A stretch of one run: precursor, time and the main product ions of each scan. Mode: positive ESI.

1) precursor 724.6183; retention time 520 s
59.0632: 1; 88.1137: 6; 89.1175: 1; 250.2503: 1; 264.2669: 1; 265.2786: 1;
282.2812: 1; 293.2092: 1; 369.3534: 12; 370.3571: 3; 371.3572: 2; 607.6241: 2;
618.6183: 1; 619.6206: 6; 624.6229: 1; 625.6259: 7; 637.6362: 3; 664.4547: 1;
664.4779: 1; 689.4882: 1; 707.6110: 1; 724.6214: 100

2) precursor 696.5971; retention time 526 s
59.0629: 20; 264.2666: 3; 369.3498: 18; 579.5334: 9; 580.5323: 5; 581.5386: 100;
615.6215: 4; 633.6391: 26; 638.6499: 5; 651.6456: 11; 679.5698: 3

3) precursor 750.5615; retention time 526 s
88.1135: 9; 264.2680: 11; 265.2694: 6; 278.2838: 3; 615.6259: 7; 632.6307: 17;
633.6352: 100; 650.6447: 7; 651.6451: 37

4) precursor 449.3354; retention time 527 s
59.0627: 61; 350.3424: 11; 389.0237: 2; 419.3183: 4; 449.3373: 100

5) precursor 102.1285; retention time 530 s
57.0717: 1; 58.0686: 24; 60.0479: 33; 60.0846: 19; 72.0828: 4; 74.0994: 18;
84.0827: 1; 102.1293: 100

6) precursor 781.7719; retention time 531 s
132.1119: 5; 132.1379: 100; 476.3300: 5; 598.4958: 7; 598.5555: 3; 632.6331: 8;
673.6285: 5; 682.6707: 10; 722.4831: 12; 722.5183: 4; 722.5617: 4; 746.6149: 20;
764.6314: 4; 781.7686: 81

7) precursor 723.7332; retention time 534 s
59.0644: 2; 74.0981: 8; 88.1133: 5; 264.2692: 5; 369.3513: 4; 370.3506: 3;
495.2740: 3; 580.5373: 2; 602.6337: 2; 607.3824: 2; 608.5598: 7; 618.6508: 2;
624.6338: 2; 632.6336: 30; 635.6541: 2; 636.6278: 2; 646.6249: 2; 647.6517: 2;
650.6439: 15; 663.4499: 10; 706.5106: 2; 723.7281: 100

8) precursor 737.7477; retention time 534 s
59.0633: 1; 88.1136: 21; 179.0011: 1; 264.2675: 4; 282.2813: 1; 432.2783: 1;
579.5298: 5; 614.6278: 2; 620.6249: 1; 632.6315: 29; 638.6453: 6; 646.6467: 1;
650.6436: 13; 684.5683: 2; 702.5766: 10; 720.5793: 1; 737.7458: 100

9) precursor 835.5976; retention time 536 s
184.0721: 16; 355.0698: 4; 537.4328: 4; 590.4933: 3; 624.5046: 3; 652.5305: 6;
652.5970: 49; 684.5871: 3; 715.4534: 32; 748.6072: 6; 762.5917: 3; 775.4764: 7;
776.5112: 7; 776.5917: 90; 800.6742: 3; 818.6907: 4; 832.9646: 4; 835.5858: 100

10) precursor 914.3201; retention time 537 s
100.1124: 7; 575.4928: 6; 599.4922: 6; 601.4967: 2; 616.5162: 3; 622.4829: 2;
686.6159: 2; 686.6395: 4; 812.6014: 4; 832.4539: 2; 832.5747: 5; 832.6086: 2;
854.5714: 2; 856.6967: 3; 867.6083: 4; 870.5771: 2; 875.5691: 2; 878.7167: 2;
878.7397: 5; 879.7344: 20; 879.7695: 4; 914.3181: 100

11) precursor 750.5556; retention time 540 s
59.0637: 1; 88.0763: 1; 88.1135: 8; 361.2812: 1; 432.3466: 1; 470.3693: 1;
615.6205: 1; 617.1841: 2; 632.6247: 2; 633.6413: 5; 651.6332: 1; 651.6587: 1;
688.5775: 1; 709.3785: 11; 715.5936: 2; 750.5522: 100

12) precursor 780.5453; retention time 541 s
146.9817: 1; 184.0728: 3; 222.0493: 1; 223.0488: 1; 474.3343: 1; 475.3336: 2;
575.5018: 2; 597.4821: 8; 639.5697: 1; 721.4756: 10; 727.6062: 1; 733.5894: 1;
744.4708: 1; 745.6204: 10; 762.6589: 1; 780.5480: 100

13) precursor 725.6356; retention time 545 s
59.0630: 11; 74.0986: 1; 88.1135: 1; 284.2965: 1; 335.1237: 4; 364.2611: 2;
369.3479: 1; 370.3510: 1; 413.2670: 2; 542.4921: 6; 610.5160: 1; 648.6671: 1;
652.6620: 5; 665.4583: 1; 666.4807: 13; 666.6691: 2; 667.6846: 1; 689.7032: 1;
690.5026: 1; 708.5128: 2; 708.6236: 1; 725.6390: 100

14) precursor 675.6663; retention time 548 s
360.3513: 34; 640.6259: 100; 642.2859: 5; 642.6642: 15; 658.6371: 7; 675.6625: 9

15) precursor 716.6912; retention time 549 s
59.0635: 25; 575.5155: 1; 716.6904: 100

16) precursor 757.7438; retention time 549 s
83.0867: 5; 100.1128: 68; 337.2411: 3; 338.2448: 2; 697.5885: 10; 757.7407: 100

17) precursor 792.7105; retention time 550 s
74.1013: 2; 100.1123: 13; 133.9825: 2; 184.0708: 6; 337.2333: 3; 369.3500: 4;
561.4818: 3; 651.5326: 3; 680.6127: 4; 696.5839: 9; 696.6120: 4; 705.5561: 2;
732.5130: 3; 732.5607: 16; 756.6033: 9; 757.6891: 8; 757.7444: 3; 762.5064: 5;
774.7393: 8; 775.5959: 8; 775.7016: 2; 792.7021: 100

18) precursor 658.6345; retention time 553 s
360.3517: 14; 369.3500: 6; 640.6285: 100

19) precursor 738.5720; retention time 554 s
59.0622: 2; 80.9517: 2; 102.1272: 3; 180.0001: 3; 180.9986: 4; 369.3463: 6;
433.2781: 4; 437.3607: 3; 438.3693: 4; 439.3598: 3; 440.3870: 5; 441.3827: 3;
466.3891: 2; 549.4854: 2; 551.4982: 6; 578.5137: 4; 580.5358: 8; 680.6128: 19;
703.5674: 21; 721.5925: 4; 721.6210: 4; 738.5818: 100

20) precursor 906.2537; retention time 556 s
147.0653: 1; 207.0337: 1; 221.0828: 3; 266.9972: 1; 281.0520: 3; 295.1022: 1;
341.0176: 4; 355.0709: 11; 369.1196: 1; 400.9795: 1; 415.0385: 1; 429.0891: 17;
489.0557: 1; 503.1077: 2; 889.2369: 2; 906.2584: 100

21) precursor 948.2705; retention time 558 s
59.0630: 100; 577.5171: 20; 808.5936: 40; 830.5923: 32; 848.7283: 20; 866.7328: 16;
868.5436: 16; 881.5331: 25; 886.3358: 17; 888.0363: 25; 888.5193: 42; 888.5980: 96;
888.6298: 33; 904.5386: 38; 917.1514: 21; 931.5923: 17; 945.2363: 22

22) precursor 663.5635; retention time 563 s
161.1328: 2; 243.2092: 3; 277.2154: 11; 295.2252: 22; 369.3510: 66; 439.1986: 2;
495.2615: 7; 551.3291: 6; 607.3890: 12; 663.5594: 100

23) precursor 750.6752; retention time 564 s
88.1133: 65; 451.3771: 17; 453.3968: 9; 477.3912: 24; 479.4079: 22; 491.4123: 7;
493.4199: 18; 505.4224: 15; 507.4368: 5; 521.4484: 6; 522.5200: 5; 549.4890: 100;
561.4782: 9; 563.5073: 9; 577.5306: 4; 591.5490: 5; 633.6536: 4; 651.6882: 11;
709.3826: 5; 715.5905: 5; 732.7224: 8; 733.6179: 5

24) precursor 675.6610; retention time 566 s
360.3513: 14; 640.6266: 100; 675.6653: 14

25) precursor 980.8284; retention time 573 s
291.2305: 7; 655.4906: 11; 963.7249: 100

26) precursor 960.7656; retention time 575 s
339.2898: 2; 613.4840: 2; 615.4998: 3; 625.5204: 3; 647.5101: 2; 649.5164: 35;
651.5250: 3; 673.5136: 1; 900.6827: 1; 925.7908: 3; 943.7373: 11; 957.7128: 1;
960.7694: 100

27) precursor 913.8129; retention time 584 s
600.5054: 4; 601.5177: 50; 602.5212: 100; 603.5331: 23; 604.5360: 44; 613.4810: 3;
614.4832: 7; 878.7285: 3; 896.7387: 42

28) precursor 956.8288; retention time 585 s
88.1138: 2; 100.1141: 2; 635.4970: 1; 798.6642: 1; 873.6924: 2; 874.6957: 21;
898.6973: 3; 956.8162: 100

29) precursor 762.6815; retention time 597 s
100.1120: 15; 184.0726: 66; 185.0779: 11; 186.0759: 4; 369.3527: 4; 519.4540: 3;
607.3754: 4; 745.7840: 3; 762.6727: 100

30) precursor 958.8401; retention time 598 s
88.1124: 3; 623.5089: 3; 637.5148: 10; 639.5367: 3; 875.7105: 4; 876.7086: 100;
900.7041: 6; 941.7614: 6; 952.7441: 4

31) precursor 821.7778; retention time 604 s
263.2369: 4; 521.4575: 27; 522.4602: 47; 523.4725: 57; 524.4751: 88; 547.4722: 60;
548.4752: 100; 549.4874: 20; 550.4913: 39; 575.5035: 43; 576.5065: 88; 577.5192: 8;
578.5226: 18; 603.5356: 5; 604.5382: 14; 804.7152: 8

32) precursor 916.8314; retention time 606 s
88.0764: 3; 88.1138: 36; 575.5019: 1; 601.5185: 5; 603.5349: 22; 605.5510: 2;
617.5162: 1; 899.7653: 3; 913.8950: 2; 916.8215: 100

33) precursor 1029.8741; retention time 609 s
83.0866: 1; 100.1123: 5; 172.1073: 1; 175.0266: 1; 175.1427: 3; 175.1524: 1;
325.2104: 1; 327.2377: 3; 575.4995: 1; 661.4779: 8; 663.4512: 1; 663.4947: 7;
877.7377: 6; 879.7095: 6; 904.7535: 1; 930.8679: 3; 952.7477: 1; 969.6749: 5;
1029.8595: 100

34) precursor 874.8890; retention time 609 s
261.2212: 4; 262.2245: 4; 263.2361: 6; 264.2405: 5; 313.2740: 3; 314.2770: 3;
573.4878: 13; 574.4902: 39; 575.4973: 69; 576.5041: 92; 577.5074: 95; 578.5209: 31;
579.5239: 32; 599.5020: 33; 600.5045: 80; 601.5075: 87; 602.5212: 20; 603.5237: 25;
839.7382: 15; 856.7441: 3; 857.7472: 100; 871.9790: 6

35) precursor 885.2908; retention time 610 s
264.2657: 7; 269.2270: 8; 287.2384: 10; 563.5012: 100; 564.5054: 54; 575.5045: 12;
576.5032: 11; 580.8376: 9; 581.8401: 7; 585.4871: 14; 586.4920: 6; 586.5925: 9;
599.5015: 12; 611.4916: 13; 612.4886: 6; 625.5215: 14; 626.5288: 8; 866.8301: 39;
867.7289: 12; 867.8335: 12; 868.7497: 16; 885.2893: 20

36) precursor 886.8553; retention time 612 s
587.5025: 52; 589.5175: 100; 591.5339: 5; 599.5020: 47; 601.5180: 50; 851.7446: 3;
869.7569: 35

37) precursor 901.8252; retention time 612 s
262.2245: 4; 340.2911: 4; 575.5023: 5; 576.5045: 14; 577.5080: 19; 578.5125: 14;
597.8621: 4; 599.4980: 13; 600.5045: 42; 601.5097: 83; 602.5159: 96; 603.5246: 76;
604.5299: 80; 605.5395: 40; 606.5427: 30; 626.5203: 8; 627.5253: 19; 628.5278: 19;
866.7546: 15; 883.7643: 4; 884.7678: 100; 898.9048: 4

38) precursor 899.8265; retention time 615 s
269.2268: 7; 287.2372: 11; 288.2411: 6; 313.2739: 10; 339.2896: 12; 340.2944: 8;
575.5030: 28; 576.5066: 46; 577.5178: 70; 578.5208: 100; 598.4900: 12; 599.5032: 35;
600.5057: 63; 601.5186: 23; 602.5215: 43; 603.5342: 24; 604.5373: 47; 625.5186: 28;
626.5220: 60; 628.5369: 7; 864.7517: 13; 882.7609: 85

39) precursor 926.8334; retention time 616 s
315.2677: 5; 575.5027: 14; 576.5073: 39; 577.5122: 38; 578.5214: 13; 579.5244: 12;
601.5165: 10; 602.5236: 20; 603.5275: 23; 604.5381: 12; 605.5411: 11; 625.5192: 9;
626.5228: 31; 627.5281: 42; 628.5386: 31; 629.5422: 37; 651.5332: 8; 652.5391: 33;
653.5413: 44; 655.5574: 6; 891.7690: 10; 909.7812: 100

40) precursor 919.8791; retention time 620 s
88.1135: 5; 613.8902: 48; 614.8939: 100; 615.8964: 31

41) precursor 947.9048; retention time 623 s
88.0777: 5; 88.1132: 44; 89.1162: 12; 100.1132: 14; 102.1283: 100; 103.1315: 10

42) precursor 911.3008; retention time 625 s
339.2896: 3; 563.5119: 3; 575.5089: 6; 577.5151: 13; 599.5032: 14; 601.5179: 20;
603.5317: 18; 605.5421: 5; 606.8501: 19; 607.8510: 15; 608.8723: 7; 609.8602: 5;
610.8578: 4; 610.8774: 3; 611.8591: 4; 611.8740: 6; 627.5331: 14; 883.7590: 4;
883.7833: 5; 892.7773: 3; 900.7906: 9; 911.3077: 100

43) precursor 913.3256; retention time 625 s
264.2687: 5; 269.2251: 4; 287.2368: 5; 339.2920: 3; 591.5316: 52; 592.5364: 26;
608.8583: 20; 609.8667: 24; 610.8687: 18; 611.8801: 12; 612.8851: 7; 613.5195: 11;
613.8914: 5; 614.5135: 5; 614.6180: 5; 625.5201: 13; 626.5220: 5; 894.8588: 19;
895.7681: 10; 895.8621: 7; 896.7734: 7; 913.3204: 100

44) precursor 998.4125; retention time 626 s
88.0778: 4; 88.1129: 29; 89.1153: 2; 100.1141: 7; 116.1454: 2; 355.0712: 2;
602.5275: 2; 627.5267: 1; 653.5577: 4; 855.7215: 2; 856.7457: 5; 931.7405: 3;
932.7640: 6; 981.6917: 7; 998.4115: 100

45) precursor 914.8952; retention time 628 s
587.4981: 4; 589.5168: 10; 591.5336: 13; 599.5011: 4; 601.5180: 73; 603.5345: 13;
615.5338: 100; 617.5499: 74; 627.5334: 17; 629.5491: 8; 632.6332: 5; 634.6471: 3;
641.5510: 3; 879.7780: 5; 896.8779: 3; 897.7878: 31

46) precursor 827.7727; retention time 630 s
184.0704: 2; 525.4620: 2; 525.4854: 2; 526.4852: 2; 551.4982: 9; 552.5057: 24;
553.5117: 47; 554.5112: 35; 582.5211: 2; 582.5579: 2; 827.7773: 100

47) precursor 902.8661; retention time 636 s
263.2376: 4; 265.2532: 4; 339.2903: 5; 575.5024: 6; 577.5187: 19; 579.5334: 5;
601.5170: 74; 603.5321: 100; 605.5476: 67; 629.5497: 23; 867.7783: 4; 885.7891: 26;
899.9293: 3

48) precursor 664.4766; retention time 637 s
147.1218: 4; 161.1317: 9; 229.2008: 4; 369.3486: 100; 496.2711: 9; 552.3536: 12;
608.3965: 3; 629.5380: 33; 646.5648: 5; 647.4390: 3; 647.5557: 13; 664.4745: 13

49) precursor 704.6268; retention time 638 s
184.0729: 41; 185.0761: 12; 243.2107: 3; 257.2335: 6; 301.2825: 3; 369.3526: 10;
383.3682: 100; 687.6198: 8; 704.6215: 48

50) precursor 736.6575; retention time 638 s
88.0769: 28; 88.1139: 22; 116.1437: 3; 178.9998: 1; 184.0704: 1; 358.9759: 1;
369.3600: 1; 431.2904: 2; 611.2518: 2; 701.5730: 6; 718.6116: 1; 736.6593: 100

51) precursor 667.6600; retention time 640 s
161.1324: 3; 369.3516: 75; 370.3549: 100

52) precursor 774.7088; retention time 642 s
83.0881: 2; 100.1130: 31; 130.1682: 1; 184.0730: 8; 345.2115: 6; 346.1978: 1;
346.2128: 4; 370.3521: 4; 772.2266: 2; 774.7087: 100

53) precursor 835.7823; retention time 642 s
85.0991: 5; 184.0745: 9; 346.2043: 7; 536.5098: 11; 537.5212: 30; 538.5074: 12;
538.5287: 32; 551.5010: 55; 561.5235: 39; 562.5252: 61; 564.5512: 13; 575.4943: 4;
576.5131: 19; 579.5359: 50; 715.4661: 5; 774.5798: 4; 775.5812: 11; 776.5806: 20;
776.6080: 4; 818.7529: 8; 818.7881: 13; 835.7845: 100

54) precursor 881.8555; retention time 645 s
551.5023: 24; 552.5060: 45; 577.5179: 6; 578.5238: 24; 579.5264: 48; 580.5324: 58;
581.5404: 46; 582.5430: 32; 605.5470: 6; 606.5538: 22; 607.5596: 73; 608.5649: 100

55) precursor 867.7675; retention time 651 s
579.5331: 66; 580.5363: 100

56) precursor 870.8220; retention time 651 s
573.4786: 2; 575.5035: 2; 579.5335: 2; 580.5402: 8; 581.5394: 15; 582.5424: 21;
583.5464: 12; 597.4819: 1; 599.5058: 1; 783.5766: 1; 853.7230: 2; 870.8177: 100

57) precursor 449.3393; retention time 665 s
59.0629: 53; 88.1149: 3; 89.1180: 3; 100.1114: 7; 102.1305: 4; 116.1423: 2;
127.0855: 2; 263.1034: 5; 265.1357: 6; 279.0934: 4; 350.3373: 20; 366.1592: 5;
366.1997: 3; 368.3460: 4; 414.3297: 3; 449.3329: 100

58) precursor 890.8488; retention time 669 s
547.4723: 1; 575.5032: 8; 577.5174: 2; 589.5575: 10; 591.5652: 40; 593.5853: 40;
603.5311: 13; 605.5428: 3; 617.5301: 1; 617.5854: 32; 619.5951: 5; 645.6187: 8;
647.6288: 2; 673.6498: 1; 873.8251: 8; 890.8404: 100

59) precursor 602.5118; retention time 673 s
88.0777: 2; 88.1136: 41; 525.2275: 1; 600.5884: 1; 602.5167: 100

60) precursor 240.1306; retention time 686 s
84.0824: 5; 85.0415: 41; 115.0143: 8; 127.0875: 100; 133.0844: 3; 139.0484: 7;
149.0221: 9; 153.1056: 11; 155.1176: 3; 156.0740: 4; 163.0842: 6; 180.9791: 22;
195.1208: 6; 198.0924: 6; 198.1239: 8; 198.1627: 4; 223.1169: 4

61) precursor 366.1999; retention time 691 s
88.1127: 49; 201.0458: 11; 223.1069: 7; 279.0932: 100; 282.1822: 4; 296.9132: 4;
331.2491: 4; 349.2987: 3; 366.2017: 36

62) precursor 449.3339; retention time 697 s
59.0634: 41; 88.1139: 2; 350.3419: 5; 366.1726: 2; 366.2151: 5; 449.3406: 100

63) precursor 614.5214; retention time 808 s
83.0871: 1; 100.1131: 21; 252.9807: 1; 266.9973: 2; 281.0135: 5; 295.0305: 2;
309.0461: 1; 309.0765: 1; 429.2343: 1; 549.3203: 1; 551.2966: 1; 563.3398: 7;
579.3752: 8; 579.5321: 2; 597.3845: 3; 597.4512: 2; 614.5139: 100

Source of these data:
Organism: Homo sapiens
This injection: clinical group: scleroderma, high risk, borderline pulmonary pressures; treatment: rest; material: plasma; method: reversed-phase LC-MS, positive mode, QTOF
Title: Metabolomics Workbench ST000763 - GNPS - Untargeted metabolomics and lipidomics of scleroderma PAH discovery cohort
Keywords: Metabolomics Workbench, ST000763, MS analysis
